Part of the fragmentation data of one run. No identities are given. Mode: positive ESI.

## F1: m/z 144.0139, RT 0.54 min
70.9467=2;71.9547=1;80.0040=1;84.9658=1;85.9743=2;97.9637=1;98.9845=3;111.9820=35;112.9901=100;113.9939=5;114.9858=4;126.0002=26;127.0044=2;144.0138=27

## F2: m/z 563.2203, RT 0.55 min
110.0318=36;122.0330=15;123.0418=100;124.0503=73;125.0526=13;149.0504=4;204.0850=4;221.1164=19;233.0621=4;249.1106=7;253.0923=22;254.0937=4;263.0739=25;264.0840=17;265.0884=10;281.0866=10;282.0932=6;283.1037=17;284.1049=4;442.1485=13;545.2114=10;563.2209=22

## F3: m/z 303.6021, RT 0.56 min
102.0487=9;110.0314=36;122.0338=7;123.0417=100;124.0485=38;125.0518=7;137.0462=5;144.0144=3;162.0580=3;172.9413=8;185.1026=3;186.0756=4;202.0797=4;203.1027=4;204.0858=5;221.1158=9;222.1193=4;235.0790=11;253.0912=12;264.1276=9;281.0869=4;296.1031=3

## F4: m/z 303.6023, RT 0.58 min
102.0502=14;107.0205=4;110.0311=48;111.0350=6;122.0345=11;123.0414=100;123.0816=6;124.0492=58;137.0466=6;144.0134=6;162.0471=5;186.0737=9;202.0820=8;204.0883=4;218.0773=3;221.1160=15;235.0803=17;236.0839=5;253.0918=16;263.0803=5;264.1258=14;296.1021=7

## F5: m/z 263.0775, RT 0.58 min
80.9999=16;86.0537=6;122.0335=19;123.0417=31;137.0563=8;147.0446=13;149.0505=12;160.0573=8;163.0652=7;167.0649=8;173.0531=12;174.0716=6;191.0228=7;192.0274=8;195.0294=6;199.0711=16;213.0497=9;222.0454=15;232.0560=38;245.0635=9;261.1104=35;263.0767=100

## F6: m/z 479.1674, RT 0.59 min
122.0321=2;123.0404=2;144.0132=4;168.0366=2;189.0096=2;195.0962=2;233.0763=2;281.0890=2;303.0451=2;308.1100=2;333.1027=36;334.1026=6;479.1682=100

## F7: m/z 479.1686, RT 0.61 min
122.0296=2;123.0445=2;177.0106=3;187.0176=2;279.0688=3;281.0898=4;333.1034=47;334.1038=5;335.0965=2;479.1677=100

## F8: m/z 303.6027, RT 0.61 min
102.0507=33;110.0316=50;121.0627=6;123.0414=100;123.0799=14;124.0499=51;125.0552=6;128.0376=7;132.0326=6;137.0558=6;144.0182=6;145.0163=8;172.9426=9;202.0807=32;221.1232=7;228.1029=6;235.0771=21;244.0951=6;247.1029=8;253.0921=6;263.8788=11;284.1364=7

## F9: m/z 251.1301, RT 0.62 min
80.9997=4;82.0070=5;114.0532=4;122.0335=18;123.0415=100;124.0453=10;130.0300=3;133.0407=3;136.0280=4;162.0696=5;163.0698=3;186.9084=5;203.9102=4;204.0874=5;204.9197=4;219.0949=3;221.1203=3;223.1296=3;234.9285=4;249.1141=7;249.1750=29;251.1307=3

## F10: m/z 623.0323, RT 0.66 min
287.9302=4;289.9262=5;331.9395=11;351.9459=7;353.9429=4;393.9603=20;395.9572=4;413.9680=12;415.9644=12;455.9802=16;457.9766=6;475.9878=20;477.9845=34;540.0032=88;541.0076=11;558.0129=28;559.0177=5;623.0317=100

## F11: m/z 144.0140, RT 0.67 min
68.0015=1;70.9477=2;84.9672=3;85.9735=2;90.9090=1;96.9658=2;111.9824=41;112.9902=100;113.9929=8;114.9864=5;121.9272=1;126.0004=32;127.0038=3;144.0141=30

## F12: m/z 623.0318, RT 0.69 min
269.9184=5;287.9301=5;289.9251=5;331.9403=9;351.9482=7;393.9606=20;395.9574=4;413.9676=13;415.9639=12;455.9804=16;457.9772=5;475.9874=19;477.9831=31;478.9816=4;540.0036=88;541.0064=11;558.0141=31;559.0177=4;623.0323=100

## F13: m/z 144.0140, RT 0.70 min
70.9482=3;71.9537=1;77.9877=1;80.0030=3;81.0116=1;84.9652=3;85.9734=2;91.0098=2;97.9634=2;98.9849=4;111.9820=50;112.9897=100;113.9938=8;114.9843=6;118.0240=1;121.9276=2;126.0001=32;127.0074=1;127.9966=1;144.0148=23

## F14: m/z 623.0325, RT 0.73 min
289.9262=7;290.9101=4;331.9402=9;351.9465=7;353.9429=4;393.9615=19;413.9692=13;415.9632=12;455.9798=19;457.9767=5;475.9889=19;477.9831=36;478.9855=4;540.0034=92;541.0057=11;558.0143=27;623.0322=100

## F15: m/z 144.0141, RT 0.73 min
70.9478=4;80.0032=2;85.9747=4;98.9831=1;111.9825=29;112.9903=100;113.9942=7;114.9858=3;126.0004=19;127.0033=5;144.0143=22

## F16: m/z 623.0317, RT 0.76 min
269.9177=3;287.9291=3;289.9252=5;290.9104=4;291.9240=3;331.9399=9;351.9476=7;353.9416=4;393.9604=17;395.9571=3;413.9683=11;415.9630=11;455.9797=15;457.9777=6;475.9890=17;477.9836=31;478.9808=4;540.0032=81;541.0056=10;558.0146=26;623.0316=100

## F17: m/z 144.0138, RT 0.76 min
70.9478=4;80.0015=4;84.9661=2;85.9736=6;86.9818=2;97.9621=3;98.9820=3;111.9819=45;112.9899=100;113.9933=7;114.9864=9;117.0207=1;126.0006=32;131.9381=2;144.0146=31

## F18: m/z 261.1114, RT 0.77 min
110.0211=6;116.0308=7;122.0215=7;130.0293=15;131.0503=5;139.0240=6;157.0484=7;159.9900=5;165.0452=8;177.0167=6;185.0681=24;187.0714=6;217.0446=5;218.0515=11;235.0759=5;243.0945=10;261.1109=100

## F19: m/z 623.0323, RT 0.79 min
125.9547=3;289.9269=5;331.9401=8;333.9352=4;351.9471=7;353.9439=4;393.9611=19;413.9682=12;415.9629=10;455.9801=14;457.9772=5;475.9880=19;477.9843=34;540.0029=89;541.0071=10;558.0137=30;623.0316=100

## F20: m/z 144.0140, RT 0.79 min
70.9468=3;71.9541=1;72.8898=1;83.9552=1;84.9652=4;91.0121=1;96.9676=3;97.9613=2;98.9856=3;111.9821=38;112.9901=100;113.9935=9;114.9865=3;126.0001=19;127.0032=2;128.0218=1;138.9820=1;144.0139=41

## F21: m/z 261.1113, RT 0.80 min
121.9274=4;122.0331=5;123.0428=11;131.0323=5;144.0480=5;146.0514=4;148.9576=5;149.0293=5;163.0806=5;185.0638=13;186.9231=5;213.0512=6;217.0305=4;218.0499=8;231.0694=5;259.0903=6;261.1118=100

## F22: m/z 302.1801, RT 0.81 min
79.0091=7;81.0238=15;84.0351=20;95.0441=5;100.9832=6;102.0503=100;103.0544=10;105.0284=7;107.0459=5;110.0305=6;123.0413=26;123.0796=25;126.0225=5;128.0331=6;128.0699=13;136.0384=5;148.0452=5;152.0378=5;157.0487=5;245.0797=5;300.1391=13;302.1816=16

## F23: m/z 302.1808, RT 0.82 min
81.0255=12;84.0354=5;95.0441=10;100.9823=6;102.0501=100;109.0626=4;123.0413=11;123.0801=45;124.0831=7;128.0693=17;132.0284=4;144.0145=6;160.0802=4;166.0599=4;169.0299=4;184.1407=5;197.0507=5;212.0739=4;225.0760=4;256.0905=5;268.0958=5;302.1801=14

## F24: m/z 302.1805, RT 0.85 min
79.0073=3;81.0239=21;84.0356=5;86.0514=3;95.0425=4;102.0502=100;103.0538=8;104.0308=2;107.0455=2;123.0440=5;123.0797=37;124.0465=5;124.0843=5;125.0210=3;128.0697=5;137.0267=6;159.0865=2;185.0426=2;189.0695=2;196.0360=2;300.1356=2;302.1805=13

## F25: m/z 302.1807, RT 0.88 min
81.0238=11;84.0356=7;102.0501=100;103.0533=6;108.0409=2;110.0298=3;111.0409=3;113.0201=3;119.0465=2;121.0317=2;123.0795=30;124.0852=2;128.0689=9;131.0507=3;132.0513=2;149.0647=2;161.1022=2;196.0685=3;216.0856=2;235.0843=2;239.0647=2;302.1810=14

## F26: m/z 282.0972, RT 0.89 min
96.0129=4;110.0312=50;111.0319=3;122.0330=3;123.0416=100;124.0496=61;125.0535=6;137.0468=13;139.0750=3;144.0138=12;163.0527=3;175.0687=3;190.0591=2;201.1091=3;203.1059=3;204.0869=5;205.0894=5;221.1142=15;223.0808=6;249.1135=3;253.0923=20;254.0901=6

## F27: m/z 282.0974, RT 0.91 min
84.0359=4;110.0312=53;111.0313=5;122.0342=10;123.0416=100;124.0491=66;125.0531=10;125.9988=3;137.0468=13;139.0642=8;144.0141=7;145.0695=3;162.0618=6;167.0665=3;178.0557=4;204.0887=11;221.1157=18;223.0759=5;249.1133=8;253.0913=24;280.1159=3;280.1744=4

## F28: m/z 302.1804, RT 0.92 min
81.0242=8;84.0356=11;102.0506=100;103.0546=15;107.0452=6;110.0330=8;121.0277=6;123.0411=16;123.0790=57;124.0497=11;128.0325=10;128.0731=9;133.0689=7;139.0649=6;148.0787=7;151.0401=8;151.0796=8;160.0538=8;161.0412=7;166.9974=8;187.0793=9;302.1790=20

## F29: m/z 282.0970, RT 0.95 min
110.0324=40;111.0273=3;122.0342=9;123.0417=100;124.0495=61;137.0464=23;138.0552=4;139.0638=5;144.0134=10;154.0502=3;160.0608=3;163.0533=4;171.9841=3;194.0510=3;204.0884=7;205.0932=3;221.1181=13;223.0779=5;251.0801=3;253.0895=18;254.0917=3;263.0838=3

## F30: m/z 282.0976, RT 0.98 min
110.0313=50;117.0297=3;120.0456=4;121.0593=4;122.0340=8;123.0420=100;124.0488=42;137.0473=9;139.0609=4;144.0131=13;163.0587=5;166.0560=4;173.0665=6;203.9133=3;204.0901=7;221.1141=5;224.0782=3;253.0906=17;263.1266=3;264.1118=4;266.1631=3;280.1751=3

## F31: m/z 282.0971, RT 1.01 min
82.0069=4;85.0207=3;107.0211=5;110.0318=41;122.0345=9;123.0413=100;124.0482=42;125.0520=4;128.0329=4;137.0470=15;139.0622=6;144.0119=5;151.0401=3;163.0481=4;165.0477=5;167.0656=4;179.0852=3;204.0840=6;221.1156=12;223.0775=6;253.0927=13;265.1213=3

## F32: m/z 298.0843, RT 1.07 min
80.9989=10;82.0061=13;107.0201=9;110.0320=83;111.0342=9;122.0358=13;123.0421=100;124.0504=65;125.0527=8;136.0272=22;137.0478=9;144.0121=17;164.0628=86;165.0639=11;219.0993=9;221.1192=26;223.0776=23;251.0764=17;253.0920=86;254.0944=11;281.0894=91;282.0841=16

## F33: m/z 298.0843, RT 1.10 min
108.0035=8;110.0314=66;122.0340=26;123.0411=71;124.0508=80;125.0510=9;136.0262=15;137.0496=12;144.0143=21;151.1157=7;154.0128=8;164.0626=83;165.0635=10;167.0594=8;221.1201=7;223.0782=7;249.1092=7;251.0727=8;253.0927=49;281.0885=100;282.0925=9;283.0885=6

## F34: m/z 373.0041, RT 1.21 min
159.0469=4;161.0650=4;173.0648=7;187.9849=4;199.0329=4;200.0553=16;201.0641=7;202.0696=9;217.0831=10;242.0213=4;245.0827=13;327.9792=10;345.0066=7;354.1775=5;371.1464=4;373.0068=100

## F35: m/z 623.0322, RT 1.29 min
125.9550=4;269.9176=4;287.9292=4;289.9262=6;331.9407=13;351.9476=8;353.9438=5;393.9610=20;395.9555=4;413.9686=13;415.9643=13;455.9811=18;457.9775=6;475.9886=21;477.9842=35;478.9819=4;540.0031=95;541.0045=11;558.0132=32;623.0320=100

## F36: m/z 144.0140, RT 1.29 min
70.9451=4;80.0019=4;84.9693=1;90.9044=2;91.0115=2;96.9662=3;97.9664=2;98.9830=2;111.9816=43;112.9900=100;113.9922=6;114.9856=3;117.0200=5;118.0252=3;125.9992=19;128.0211=2;142.0298=2;144.0136=33

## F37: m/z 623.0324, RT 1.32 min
269.9177=4;287.9284=4;289.9261=7;290.9099=4;329.9440=4;331.9403=9;351.9471=8;353.9443=5;393.9604=16;395.9573=4;413.9687=12;415.9620=13;455.9788=16;457.9760=6;475.9876=19;477.9836=37;478.9822=4;540.0029=88;541.0069=10;558.0145=28;559.0175=4;623.0319=100

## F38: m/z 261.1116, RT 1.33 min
91.0114=2;93.0276=2;119.0137=3;123.0425=11;128.0257=2;139.0175=3;146.0299=2;165.0650=3;173.0536=2;174.9510=3;194.9797=2;203.1105=3;259.1159=2;261.1109=100

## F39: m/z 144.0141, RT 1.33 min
64.9902=2;71.9556=2;80.0021=3;91.0099=2;97.9624=3;98.9846=2;111.9825=34;112.9905=100;113.9942=7;114.9849=2;126.0001=32;138.9828=2;144.0129=26

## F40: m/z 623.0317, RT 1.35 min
125.9545=4;289.9252=5;329.9440=4;331.9392=11;351.9486=6;353.9427=4;373.9537=4;393.9612=19;395.9586=4;413.9685=12;415.9639=13;455.9813=18;457.9789=6;475.9873=21;477.9831=37;540.0029=96;541.0049=12;558.0143=32;623.0317=100

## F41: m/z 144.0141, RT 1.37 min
70.9464=3;71.9547=3;80.0042=3;84.9653=3;85.9734=2;98.9873=4;111.9822=40;112.9903=100;113.9940=6;114.9897=2;125.9996=27;127.0101=2;127.9980=2;144.0140=29

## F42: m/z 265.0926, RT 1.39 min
80.9999=7;82.0073=4;95.0418=2;108.0135=2;110.0285=3;115.0050=3;122.0342=21;123.0418=100;124.0434=4;137.0479=2;162.0616=2;163.0665=3;173.0641=3;174.0724=7;179.0383=2;187.0843=2;191.1021=7;192.1025=2;220.0678=8;221.0714=2;237.0963=5;265.0926=11

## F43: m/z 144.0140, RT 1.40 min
70.9456=2;80.0039=2;84.9640=2;85.9763=2;97.9651=3;98.9841=5;111.9824=29;112.9902=100;113.9948=7;114.9858=3;126.0004=29;127.0008=5;127.9953=2;144.0144=22

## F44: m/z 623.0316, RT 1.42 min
289.9254=6;329.9465=4;331.9415=9;333.9351=3;351.9471=7;373.9522=4;393.9611=19;413.9669=11;415.9643=12;455.9803=18;457.9763=6;475.9879=21;477.9841=33;478.9817=3;540.0027=85;541.0068=10;558.0141=26;623.0324=100

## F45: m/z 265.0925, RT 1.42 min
80.9995=5;82.0066=6;86.0507=2;110.0332=2;115.0060=3;122.0330=26;123.0417=100;124.0458=4;130.0140=2;133.0401=2;133.0667=2;134.0372=2;142.0431=2;154.0110=2;173.0683=2;174.0705=9;179.0387=2;187.0787=2;191.1044=5;220.0668=12;237.0943=6;265.0913=11

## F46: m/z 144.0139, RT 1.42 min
60.9369=2;70.9460=3;80.0050=3;85.9702=2;96.9643=3;98.9849=6;111.9819=31;112.9900=100;113.9936=8;114.9868=4;121.9288=2;126.0003=17;127.0033=4;138.9830=2;144.0144=26

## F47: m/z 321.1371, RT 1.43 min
104.0097=6;120.0430=5;136.0270=5;149.0262=6;150.0467=19;173.1007=5;190.0799=6;245.1024=6;261.1155=5;301.1112=36;303.1248=100;304.1260=19;319.1299=10;321.1342=20

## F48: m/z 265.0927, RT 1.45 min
80.9988=3;82.0067=4;115.0050=3;116.0134=2;122.0336=25;123.0417=100;124.0452=5;133.0658=2;137.0618=1;145.0677=1;162.0060=2;163.0685=2;173.0663=1;174.0734=4;179.0346=3;186.0762=2;187.0846=3;191.1030=7;192.1069=2;220.0669=6;237.0945=8;265.0937=13

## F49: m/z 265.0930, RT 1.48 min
80.9990=6;82.0051=4;115.0057=3;116.0124=3;120.0440=2;122.0338=23;123.0416=100;124.0449=8;136.0530=2;150.0718=2;164.0742=2;173.0657=2;174.0749=6;175.0705=2;179.0363=3;186.0759=4;189.0880=2;191.1021=6;203.1049=1;220.0642=7;237.0948=7;265.0938=12

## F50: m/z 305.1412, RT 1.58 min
100.0718=8;123.0420=16;124.0481=7;135.0820=4;161.1010=5;201.0166=5;207.1111=4;218.0868=4;227.1534=5;243.0951=6;253.0921=7;257.0755=5;263.8809=8;275.0878=14;303.1273=8;305.1422=100

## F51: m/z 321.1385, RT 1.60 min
122.0310=3;123.0396=6;124.0435=2;133.0640=3;139.0406=2;163.0435=3;203.9106=3;209.0538=2;217.0723=3;235.0833=2;257.0926=3;261.1089=3;271.0852=3;289.1097=3;301.1132=4;303.1257=100;304.1270=12;305.1349=3;319.1219=9;321.1371=32

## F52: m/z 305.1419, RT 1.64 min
79.0093=4;107.0436=4;110.0246=5;119.0487=5;129.0639=4;131.0475=4;153.0603=3;213.0037=4;227.1232=4;231.0835=4;257.0774=5;263.8847=12;270.9783=4;275.0901=5;303.1275=11;305.1400=100

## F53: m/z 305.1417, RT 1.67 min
93.0300=4;110.0310=4;114.0183=3;122.0335=4;123.0425=8;135.0834=4;143.0526=4;144.0097=4;146.0071=5;151.0397=4;158.9652=3;226.9303=3;228.9251=4;256.9988=4;263.8866=5;275.0909=4;303.1249=7;305.1417=100

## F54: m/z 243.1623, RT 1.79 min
81.0229=11;93.0255=6;101.0167=5;102.0502=100;109.0617=5;111.0055=7;118.9045=6;121.0631=4;123.0412=10;123.0798=28;124.0839=5;128.0715=9;131.9367=7;136.9160=5;137.0376=8;141.9231=5;141.9627=5;159.9398=7;167.0789=6;194.9415=10;197.9771=4;227.8530=5

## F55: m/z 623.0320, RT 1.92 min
269.9196=4;287.9309=4;289.9248=4;291.9217=5;329.9446=4;331.9406=9;351.9473=6;353.9439=4;393.9608=19;395.9589=4;413.9680=12;415.9649=11;455.9802=16;457.9764=6;475.9876=20;477.9845=37;478.9789=4;540.0025=91;541.0059=10;558.0157=31;623.0330=100

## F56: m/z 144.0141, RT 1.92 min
71.9543=2;85.9759=2;98.9842=4;111.9821=36;112.9901=100;113.9928=7;114.9879=8;126.0004=28;127.0015=2;127.9993=2;144.0148=33

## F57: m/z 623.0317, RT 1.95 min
289.9261=5;290.9113=4;329.9440=4;331.9390=9;351.9471=7;353.9435=5;393.9607=17;395.9552=4;413.9681=12;415.9632=12;455.9810=17;457.9753=6;475.9875=21;477.9842=33;478.9856=4;540.0033=88;541.0062=11;558.0146=31;559.0208=4;623.0317=100

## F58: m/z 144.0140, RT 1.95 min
70.9471=5;71.9565=3;80.0037=4;96.9662=5;98.9628=2;98.9846=5;111.9823=45;112.9905=100;113.9949=5;114.9868=2;117.0173=2;126.0016=24;127.0061=4;144.0132=29

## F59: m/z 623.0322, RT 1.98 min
269.9180=4;287.9290=4;289.9273=6;290.9093=4;331.9409=10;351.9465=8;353.9433=5;393.9610=20;413.9684=13;415.9651=12;455.9811=18;457.9764=6;475.9879=24;477.9838=37;478.9828=4;540.0032=91;541.0059=10;558.0149=32;559.0168=4;623.0319=100

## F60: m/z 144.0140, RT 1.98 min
80.0036=2;84.9656=3;85.9736=5;97.9641=2;98.9836=2;111.9819=33;112.9901=100;113.9963=5;126.0000=24;127.0027=2;128.0194=2;138.9828=4;144.0140=29

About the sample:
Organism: Pseudo-nitzschia multistriata
Instrument: impact HD
Study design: and exo-metabolomes of different Pseudo-nitzschia multistriata diatom strains were profiled by LC-MS/MS. Cell pellets (endometabolome) and culture medium extracts (exometabolome) from many strains were analysed, together with medium blanks and QC runs.
Material: culture supernatant (exometabolome)
Extract: methanol; C18 solid phase extraction
Project: Pseudo-nitzschia multistriata
Repository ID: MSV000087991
